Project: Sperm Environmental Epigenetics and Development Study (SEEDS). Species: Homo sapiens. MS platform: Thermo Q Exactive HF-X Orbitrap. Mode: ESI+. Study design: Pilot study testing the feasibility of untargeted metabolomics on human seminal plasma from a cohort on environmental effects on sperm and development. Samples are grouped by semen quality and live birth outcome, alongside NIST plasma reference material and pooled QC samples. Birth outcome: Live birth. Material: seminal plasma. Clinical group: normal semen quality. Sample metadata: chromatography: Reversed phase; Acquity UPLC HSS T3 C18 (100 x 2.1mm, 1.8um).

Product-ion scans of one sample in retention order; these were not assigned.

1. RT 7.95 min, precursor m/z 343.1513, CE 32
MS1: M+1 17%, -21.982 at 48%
      m/z Rel. Int.
   70.065        12
   77.047        11
  302.768        12
  343.152       999

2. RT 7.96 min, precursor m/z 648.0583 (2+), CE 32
      m/z Rel. Int.
  101.071       192
  102.055       148
  110.072       633
  120.081       999
  129.102       917
  136.076       856
  185.164       147
  212.097       119
  226.120       154
  233.165       538
  246.145       114
  249.097       150
  261.158       212
  266.125       152
  613.310       114
  694.851       367
  695.351       337
  695.852       118
  702.211       135
  744.390       310
  744.874       220
  875.285       119

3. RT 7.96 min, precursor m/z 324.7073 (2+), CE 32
      m/z Rel. Int.
   56.601        49
   70.065       167
   71.085        53
   99.080        52
  110.071       199
  112.088       120
  133.591        58
  147.588       123
  156.078       103
  156.594       122
  159.118        55
  175.119        96
  202.872        48
  290.968        60
  292.701       240
  294.170        86
  301.707        72
  306.697       600
  307.196       229
  315.702       999
  316.204       415
  324.709       620

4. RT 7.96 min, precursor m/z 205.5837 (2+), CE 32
      m/z Rel. Int.
   83.930       126
   84.044       172
   84.960        56
  101.940        47
  102.948        85
  116.053       121
  119.951        62
  127.956       429
  141.935       130
  144.959       131
  145.967       691
  149.023        50
  159.946       374
  163.978       276
  172.987       108
  173.961       136
  177.957       861
  187.002        52
  190.039        48
  190.997       456
  191.972       999
  313.109        47

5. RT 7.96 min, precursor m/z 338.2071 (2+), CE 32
      m/z Rel. Int.
   50.650       178
   60.109       187
   84.081       999
  110.071       320
  129.103       833
  192.012       293
  261.968       222

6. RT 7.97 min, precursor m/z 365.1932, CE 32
      m/z Rel. Int.
   78.009        54
  218.868        65
  280.841        55
  315.091       116
  329.175        74
  333.100       210
  336.932       141
  347.184        76
  365.196       999

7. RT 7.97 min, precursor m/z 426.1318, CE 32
      m/z Rel. Int.
   70.065       335
   84.046       390
   86.097       540
  110.071       801
  297.054       999
  300.020       375
  394.107       672
  412.122       562

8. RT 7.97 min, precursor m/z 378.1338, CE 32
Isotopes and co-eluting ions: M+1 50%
      m/z Rel. Int.
   66.055       144
   84.044       340
   91.005       142
  172.028       393
  190.036       224
  295.097       537
  313.109       752
  378.131       999

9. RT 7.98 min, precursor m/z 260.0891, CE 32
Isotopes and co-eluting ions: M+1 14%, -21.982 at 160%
      m/z Rel. Int.
   85.028        66
  113.020       107
  142.063       162
  158.104        33
  159.080        31
  160.083        92
  167.916        35
  168.924       112
  176.115        33
  183.911        98
  185.929       151
  186.931        44
  200.114        42
  202.093        74
  203.937       144
  213.961       189
  218.123       112
  219.869        46
  227.936        73
  231.972       126
  242.121        44
  260.086       999

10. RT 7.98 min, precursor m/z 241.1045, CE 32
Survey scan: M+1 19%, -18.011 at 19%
      m/z Rel. Int.
   84.960         7
  105.033       137
  106.037        13
  146.814         7
  183.913        62
  194.974        12
  199.110         9
  201.922        20
  208.991        20
  211.031         7
  212.986         8
  226.955        10
  227.001        25
  227.937        19
  229.001        31
  241.104       999

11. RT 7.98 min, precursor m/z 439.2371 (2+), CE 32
      m/z Rel. Int.
   84.044        39
   84.081       270
   88.040       104
  110.071       162
  129.102       283
  133.060        46
  134.045       100
  195.088        67
  299.199        42
  317.212        46
  322.166        35
  323.170       113
  381.723        58
  426.275        56
  430.229        31
  430.729        54
  439.243       999
  444.285       162
  501.297        28
  511.296        36
  529.309        59
  616.340        38

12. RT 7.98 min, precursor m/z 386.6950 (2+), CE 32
      m/z Rel. Int.
   66.952       112
   76.899       138
   84.044       999
   86.096       951
  101.071       453
  129.066       162
  132.102       601
  169.135       170
  197.128       498
  213.123       236
  241.118       196
  243.134       272
  298.142       285
  385.169       169

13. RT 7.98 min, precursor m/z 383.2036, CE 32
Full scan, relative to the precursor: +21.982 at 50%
      m/z Rel. Int.
   84.381        29
  110.071        70
  383.206       999

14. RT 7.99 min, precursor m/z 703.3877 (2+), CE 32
      m/z Rel. Int.
  101.071       304
  110.071       999
  120.081       412
  126.055       602
  129.066       127
  129.102       520
  132.102       281
  136.075       212
  138.054       447
  144.066       441
  147.075       114
  165.103       190
  186.076       460
  201.124       495
  204.085       454
  276.136       136
  381.168       201
  381.671       120
  813.755       140
  856.439       270
  856.785       221
  919.136       128

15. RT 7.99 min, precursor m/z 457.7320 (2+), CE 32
      m/z Rel. Int.
   69.402       455
   70.740       525
   85.224       519
   86.097       633
   93.877       512
   96.112       491
  103.621       478
  110.073       999
  201.127       691
  302.822       555
  368.099       528
  440.200       574

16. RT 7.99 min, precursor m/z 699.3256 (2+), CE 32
      m/z Rel. Int.
  101.071       379
  110.071       635
  120.081       133
  129.102       217
  132.102       257
  201.123       777
  245.186       136
  460.280       577
  610.838       184
  611.090       180
  638.592       169
  638.846       126
  677.333       174
  808.434       450
  808.771       389
  814.109       250
  814.447       192
  851.117       999
  851.457       961
  851.793       239
  888.810       133
  889.150       179

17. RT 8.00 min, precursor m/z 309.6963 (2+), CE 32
      m/z Rel. Int.
   63.977       282
   72.937       427
   74.881       275
  110.072       359
  190.872       460
  191.871       343
  208.882       999
  218.866       490
  262.893       917
  263.897       349
  264.872       354
  302.765       315

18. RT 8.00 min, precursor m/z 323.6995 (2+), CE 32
      m/z Rel. Int.
   60.056        55
   70.065       125
  110.071       214
  112.087        88
  156.077        90
  156.592       163
  157.105        46
  175.119       290
  208.883        48
  218.869        63
  294.167        57
  299.200        83
  305.688        63
  306.189        49
  308.933        48
  312.177       290
  314.695       999
  315.196       355
  317.210        78
  323.700       429
  426.269        54
  472.278        48

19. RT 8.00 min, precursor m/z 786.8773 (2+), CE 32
      m/z Rel. Int.
  110.071       999
  120.081       437
  122.072        83
  129.102       419
  136.076       424
  147.077        72
  167.093       160
  195.087       325
  226.117        75
  245.078       100
  632.276        75
  770.860        73
  771.358        88
  771.623        85
  775.367        99
  777.377        80
  781.867       102
  782.122       250
  782.377       172
  782.628        79
  782.883        71
  786.884       699

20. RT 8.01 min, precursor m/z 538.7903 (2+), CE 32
      m/z Rel. Int.
   84.044       108
   86.096        72
   88.039        80
  101.071        45
  110.071       218
  112.087        39
  129.102        45
  133.061       120
  136.075        52
  175.118        56
  232.141       133
  244.095        45
  446.301       109
  472.267        41
  472.764        63
  481.271        56
  529.775        67
  530.280        64
  538.788       999
  678.337        41
  678.670        58
  705.412        39

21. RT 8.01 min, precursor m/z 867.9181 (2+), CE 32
      m/z Rel. Int.
  120.082       465
  126.055       233
  129.103       621
  130.050       324
  136.075       310
  138.055       317
  147.078       249
  185.165       143
  195.088       287
  211.179       146
  249.103       151
  266.126       174
  302.798       200
  345.148       128
  850.426       323
  851.436       400
  852.770       494
  853.103       459
  853.442       384
  853.790       148
  867.930       999
 1023.501       155

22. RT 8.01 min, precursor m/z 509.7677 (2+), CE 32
      m/z Rel. Int.
   84.044       167
   84.081       166
   86.096       526
  100.945        94
  110.071       999
  120.082       241
  129.102       277
  136.076       136
  147.075       132
  156.077       275
  166.100        95
  201.127       104
  209.100       103
  284.136       307
  297.186       179
  315.199       550
  316.205       115
  333.207       233
  452.227       406
  491.299       111
  668.322       345
  934.526       104

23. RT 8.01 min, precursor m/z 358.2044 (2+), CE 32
      m/z Rel. Int.
   76.040       431
   84.045       404
   85.029       265
   88.039       631
  110.072       999
  133.062       495
  133.101       222
  151.112       265
  177.826       195
  185.100       205
  223.156       271
  232.141       384
  240.618       216
  251.153       342
  299.200       467
  304.650       236
  315.195       297
  317.211       518
  370.679       220
  383.207       205
  442.277       263
  471.267       256

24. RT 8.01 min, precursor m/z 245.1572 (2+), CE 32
      m/z Rel. Int.
   70.065       996
   81.070       241
   84.960       171
  113.034       436
  114.103       180
  120.081       999
  154.075       264
  183.912       967
  194.125       198
  199.943       341
  213.960       348
  217.074       221
  217.132       248
  217.953       580
  218.869       393
  220.883       285
  227.147       209
  231.053       270
  236.153       826
  236.652       198
  260.199       174
  302.829       180

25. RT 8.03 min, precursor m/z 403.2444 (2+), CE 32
      m/z Rel. Int.
   84.044        51
   84.081       485
  110.071        98
  129.102       240
  130.086        83
  147.113        65
  195.083        34
  332.190        27
  376.718        45
  394.241        26
  403.245       999
  411.270        22
  428.290       101
  429.295        25
  446.301       208
  447.304        40
  456.285        38
  513.307        32
  531.321        58
  641.366        39
  659.364        23
  677.392        30

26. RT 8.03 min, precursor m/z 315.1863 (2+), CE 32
      m/z Rel. Int.
   95.061        25
   99.080        26
  110.072       595
  147.072        57
  156.077       251
  159.117        45
  258.095        25
  269.182        29
  275.125       139
  283.048        29
  283.178        35
  283.677        27
  292.183        99
  292.687        46
  297.176       187
  297.677        44
  301.059        61
  306.181       999
  306.682       316
  428.289        40
  446.294        32
  474.294        25

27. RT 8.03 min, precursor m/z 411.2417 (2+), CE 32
      m/z Rel. Int.
   82.065       120
   84.045        40
   84.081        45
  100.076        68
  110.072        82
  113.060        58
  128.071       346
  145.097       102
  193.035       258
  195.088        37
  295.175        72
  384.718        79
  385.225        39
  393.233       106
  393.729        41
  402.239       109
  402.739        67
  411.241       999
  428.291        46
  446.294       136
  531.318        81
  641.370        35

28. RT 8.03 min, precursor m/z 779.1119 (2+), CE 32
      m/z Rel. Int.
  110.072       999
  120.081       634
  129.102       659
  136.076       319
  147.076        83
  185.164       102
  195.086       259
  221.103        78
  226.120       127
  243.141        79
  244.135        88
  245.076       117
  249.101       112
  358.162        75
  379.204       145
  379.706        80
  525.248        82
  746.344        95
  768.353       104
  773.074       105
  773.395        91
  775.119        91

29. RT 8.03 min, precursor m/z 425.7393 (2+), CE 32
      m/z Rel. Int.
   70.065       202
   71.569       163
   84.044       235
   86.096       421
  103.440       174
  110.071       640
  129.668       193
  132.081       438
  159.092       506
  170.060       999
  302.780       217
  408.225       216
  416.725       211
  417.224       613
  425.735       715

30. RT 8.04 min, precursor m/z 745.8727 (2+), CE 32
      m/z Rel. Int.
  110.071       891
  111.074       107
  120.081       266
  129.102       920
  136.076       999
  137.079       153
  198.084       103
  200.140       135
  201.123       373
  226.119       161
  235.146       171
  249.099        95
  266.124       131
  442.267       149
  613.308       121
  614.322       104
  722.347       100
  727.339       100
  736.372       172
  736.881       284
  737.381       122
  875.193        94

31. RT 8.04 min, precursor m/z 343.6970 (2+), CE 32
      m/z Rel. Int.
   71.016        42
  110.071       748
  130.941        46
  213.097       126
  269.179       109
  283.179        92
  297.176       119
  297.872        59
  302.791        59
  306.177        51
  315.888        76
  320.694        76
  325.687       137
  334.692       999
  335.192       372
  343.700       297
  428.289        63
  531.309        70

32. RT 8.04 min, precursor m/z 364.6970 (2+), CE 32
      m/z Rel. Int.
   70.029       346
   84.045       548
   84.081       874
   88.039       694
  110.071       924
  129.103       365
  136.077       816
  178.062       349
  195.089       758
  218.868       369
  302.816       368
  336.934       999
  347.186       803
  376.159       508
  689.717       322

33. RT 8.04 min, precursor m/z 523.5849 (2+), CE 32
      m/z Rel. Int.
   74.060        97
   84.045       476
   84.081       303
   86.096       999
  101.071       115
  102.055       166
  103.748        80
  110.072       776
  120.081       433
  129.102       436
  136.076       376
  167.094        91
  168.102        78
  195.087       126
  201.125       191
  208.110        76
  215.578       112
  245.075       103
  302.818       110
  426.722        95
  527.905        99
  670.759        85

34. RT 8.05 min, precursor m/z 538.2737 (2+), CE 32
      m/z Rel. Int.
   84.044       672
   84.081       329
   84.861       146
   86.097       642
   88.040       240
  101.072       365
  102.056       205
  110.071       999
  129.102       355
  130.051       169
  133.062       497
  136.076       265
  158.094       226
  201.123       379
  232.141       514
  244.094       149
  444.285       498
  471.274       159
  471.748       150
  480.272       312
  528.793       173
  529.285       163

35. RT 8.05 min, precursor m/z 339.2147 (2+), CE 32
      m/z Rel. Int.
   56.713       128
   60.096       136
   70.064       130
   84.081       999
  110.072       423
  116.612       140
  302.814       188
  310.936       173
  321.183       150
  428.295       261
  446.301       223

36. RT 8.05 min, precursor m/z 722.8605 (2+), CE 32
      m/z Rel. Int.
  101.071       142
  102.055       105
  110.072       438
  120.081       288
  129.102       999
  136.076       591
  201.123       180
  216.136       117
  226.119       102
  229.121        85
  249.100       123
  266.127       106
  331.161        92
  332.194       116
  718.351       111
  722.862       352
  744.374       121
  800.907        85
  891.109        97
  891.452        82
  903.488        83
 1022.465       105

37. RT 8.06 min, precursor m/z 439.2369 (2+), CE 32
      m/z Rel. Int.
   84.044        43
   84.081       393
   88.039       150
  110.071       145
  129.102       312
  133.060        32
  134.045       124
  195.088        81
  299.199        58
  317.213        39
  381.723        54
  426.275        70
  430.231        42
  430.727        77
  439.237       999
  444.285       209
  445.285        36
  490.214        33
  511.292        43
  529.305        73
  598.322        33
  616.339        36

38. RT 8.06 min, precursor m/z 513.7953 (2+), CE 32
      m/z Rel. Int.
   72.081        44
   84.045        76
   84.081       369
   86.097       120
  102.055       122
  110.071        49
  129.070        60
  129.102       589
  130.087       110
  147.113        90
  185.165        30
  186.124        54
  197.129       137
  204.134       267
  240.134       125
  315.166        97
  333.177        64
  432.245        59
  513.796       999
  545.330        63
  577.334        40
  595.346        54

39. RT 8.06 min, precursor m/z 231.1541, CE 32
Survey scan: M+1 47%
      m/z Rel. Int.
   84.081       434
   84.960       492
  183.911       323
  192.912       241
  199.025       337
  199.065       386
  203.017       511
  217.033       838
  217.075       999
  218.864       217
  222.147       475

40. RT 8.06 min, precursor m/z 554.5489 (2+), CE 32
      m/z Rel. Int.
   84.045       450
   84.081       409
   86.096       764
  101.071       141
  102.055       111
  110.072       999
  120.081       739
  129.103       454
  136.075       442
  156.077       124
  195.084       105
  201.125       110
  231.113       179
  245.075       104
  247.110       145
  437.206       104
  437.545       103
  544.805       109
  548.608       136
  548.945       149
  655.314       315
  655.804       208

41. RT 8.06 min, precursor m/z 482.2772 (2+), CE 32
      m/z Rel. Int.
   70.065        96
   84.081       327
   86.096       353
   88.039       136
  110.071       435
  120.081       115
  129.102       212
  156.076       251
  183.113        78
  201.124       561
  302.791       111
  303.807        76
  366.193        93
  419.855        99
  444.285        66
  464.261       127
  467.905        71
  482.275       999
  565.657        75
  565.988        97
  566.332       223
  566.652       114

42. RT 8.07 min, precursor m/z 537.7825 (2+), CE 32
      m/z Rel. Int.
   84.045       611
   84.081       374
   86.097       699
  100.076       182
  101.070       190
  110.071       727
  120.081       250
  129.065       129
  129.102       684
  130.050       217
  133.061       149
  136.075       209
  147.078       140
  167.087       115
  201.124       290
  215.735       115
  302.416       106
  407.210       116
  444.278       113
  490.266       168
  519.339       126
  537.788       999

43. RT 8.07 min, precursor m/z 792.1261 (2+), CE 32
      m/z Rel. Int.
  110.071       999
  120.081       272
  129.103       365
  136.076       214
  167.094       110
  195.086       237
  201.124        75
  226.117        79
  249.098        71
  767.863        91
  771.856        74
  776.868        85
  780.611        83
  781.116       196
  781.371       117
  781.630        68
  783.374        74
  786.868       112
  787.372       118
  787.627        93
  787.885       117
  792.122       503

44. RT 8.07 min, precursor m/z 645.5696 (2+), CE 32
      m/z Rel. Int.
  101.071       221
  102.055       107
  110.071       999
  120.081       579
  129.102       610
  130.050       179
  133.361        77
  136.076       433
  139.087       104
  147.077       118
  195.086       175
  201.124       215
  230.113        88
  233.166       106
  245.077        83
  249.099       105
  444.278       101
  568.283        78
  641.074        85
  645.568       145
  685.807        94
  773.392       107

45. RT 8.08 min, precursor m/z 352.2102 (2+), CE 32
      m/z Rel. Int.
   69.287       169
  110.072       348
  121.970       194
  136.824       170
  164.738       226
  264.831       213
  343.204       368
  352.213       999

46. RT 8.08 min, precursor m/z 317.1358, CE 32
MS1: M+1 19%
      m/z Rel. Int.
   84.079        24
  110.071        25
  197.075        20
  205.121        24
  216.131        23
  242.934        23
  257.219        24
  271.198        24
  299.128        45
  299.201        53
  317.137       999

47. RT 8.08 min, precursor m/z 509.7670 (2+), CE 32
      m/z Rel. Int.
   72.081       149
   84.045       123
   84.080       195
   86.096       397
  110.071       999
  120.083       149
  136.077       301
  156.077       208
  266.127       129
  284.137       122
  297.190       118
  302.775       206
  315.202       181
  452.224       208
  819.283       139

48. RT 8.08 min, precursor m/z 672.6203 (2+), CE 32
      m/z Rel. Int.
  101.071       326
  110.072       999
  120.081       319
  129.102       381
  132.102       165
  136.076       259
  147.077       148
  195.086       146
  197.129       144
  201.124       583
  243.138       145
  445.292       222
  462.296       152
  621.302       461
  621.806       243
  654.354       244
  663.310       113
  663.826       116
  786.393       180
  809.431       176
  809.773       160
  852.436       112

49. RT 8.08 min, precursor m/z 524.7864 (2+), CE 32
      m/z Rel. Int.
   84.045        33
   84.081       122
   86.096        49
  102.055        43
  129.070        24
  129.102       212
  151.085        29
  197.129        60
  204.135        47
  226.117        21
  240.134        52
  439.217        26
  515.780        44
  516.279        25
  524.787       999
  567.313        61
  577.334        20
  595.344        32
  695.408        21
  845.434        20
  920.466        27
 1026.580        28

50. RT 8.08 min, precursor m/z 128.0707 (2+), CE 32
      m/z Rel. Int.
   51.940        21
   55.054        59
   57.045        91
   70.065        45
   72.081        24
   82.065       956
   84.044        41
   84.080        42
   86.060        59
   96.937        57
   97.004        38
  100.076       212
  110.060        64
  112.112        69
  113.019       149
  114.948        33
  115.015       792
  128.070       999
  132.959        48
  133.026        82
  205.527        17
  225.266        19

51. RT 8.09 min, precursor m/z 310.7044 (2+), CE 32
      m/z Rel. Int.
   84.081       717
  110.071       719
  129.102       155
  130.086        83
  147.114        84
  155.093        85
  156.076       143
  159.117        56
  266.162       156
  269.691        48
  283.207        52
  283.690        49
  284.172       267
  292.694       502
  293.195       173
  301.216       192
  301.699       473
  302.203       174
  310.705       999
  400.293        49
  428.292       176
  446.300        89

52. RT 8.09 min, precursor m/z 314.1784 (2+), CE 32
      m/z Rel. Int.
   91.054        72
  110.072       999
  147.072       102
  156.077       822
  185.095       106
  202.109        80
  258.097       102
  275.125       794
  276.127        91
  281.190        91
  282.172        57
  293.137       142
  296.168       129
  299.201       272
  300.064       129
  305.173       754
  305.676       286
  314.180       143
  317.210       308
  318.213        74
  426.275        52
  472.273        58

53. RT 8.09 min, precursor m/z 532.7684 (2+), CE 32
      m/z Rel. Int.
   84.045        45
   84.081       243
   86.097        70
  110.072        45
  129.102        74
  136.074        31
  197.130        24
  278.084        22
  347.186        52
  347.680        54
  352.689        28
  356.189        55
  431.205        27
  459.716        27
  468.722       175
  469.223        61
  515.256        24
  523.764       206
  524.263       134
  524.755        28
  532.770       999
  936.438        48

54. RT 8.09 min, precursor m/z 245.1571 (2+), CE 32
      m/z Rel. Int.
   70.065       570
   81.070       218
  113.035       337
  114.103       182
  120.081       579
  145.065       175
  171.082       150
  183.912       670
  185.133       183
  199.944       291
  201.923       164
  213.960       250
  217.955       291
  218.870       343
  220.885       260
  227.146       342
  231.049       215
  231.971       159
  236.153       800
  236.656       126
  245.158       999
  260.201       192

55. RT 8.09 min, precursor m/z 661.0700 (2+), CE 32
      m/z Rel. Int.
  110.071       944
  120.081       151
  130.050       159
  147.077       199
  185.166       142
  195.087       175
  196.095       225
  199.181       146
  201.124       195
  210.093       167
  267.115       208
  381.170       999
  381.672       363
  423.714       168
  437.715       385
  438.213       170
  487.248       242
  721.818       159
  761.334       223
  778.358       225
  834.906       252
  835.401       216

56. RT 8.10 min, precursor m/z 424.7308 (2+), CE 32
      m/z Rel. Int.
   66.077       243
   66.091       256
   71.369       330
   72.082       318
  110.072       495
  132.082       354
  148.845       347
  159.092       396
  170.060       992
  177.283       287
  184.097       550
  205.120       328
  218.426       284
  406.217       388
  407.210       999
  416.206       622
  424.726       518

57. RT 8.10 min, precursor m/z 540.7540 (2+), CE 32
      m/z Rel. Int.
   84.044       171
   84.081       624
   86.096       189
  102.055        96
  110.071       317
  129.067        76
  129.103       479
  130.087        96
  197.128       107
  201.125       109
  204.134        93
  240.133        72
  312.066        68
  482.260       224
  518.262        74
  522.751       102
  531.245        74
  531.753       344
  532.255       130
  540.756       999
  627.525        60
  631.133        69

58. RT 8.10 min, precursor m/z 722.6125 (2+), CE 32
      m/z Rel. Int.
  100.940       103
  102.055       150
  110.071       999
  111.464        99
  120.081       287
  129.103       774
  136.076       514
  185.167       114
  201.124       163
  212.099       113
  227.658       103
  381.173       161
  447.323       105
  718.352       147
  745.381       122
  760.370       142

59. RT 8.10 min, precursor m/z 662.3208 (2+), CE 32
      m/z Rel. Int.
  101.071       104
  110.072       548
  120.081       101
  129.102       131
  136.076        92
  147.077        77
  183.114        83
  185.166        79
  195.088        80
  196.095        87
  201.124       269
  381.171       264
  381.671       203
  382.175        77
  437.708        99
  438.210        86
  444.286       161
  580.790       110
  662.330       999
  761.335        88
  762.341        78
  778.859        81

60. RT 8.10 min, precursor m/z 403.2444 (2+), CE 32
      m/z Rel. Int.
   84.044        47
   84.081       486
  110.072       115
  129.102       238
  130.087        95
  147.113        75
  195.089        36
  332.194        30
  376.722        67
  385.728        25
  394.240        32
  403.245       999
  428.290       115
  429.295        24
  446.302       186
  447.304        42
  456.290        39
  503.323        25
  513.311        39
  531.323        56
  641.373        44
  642.355        27
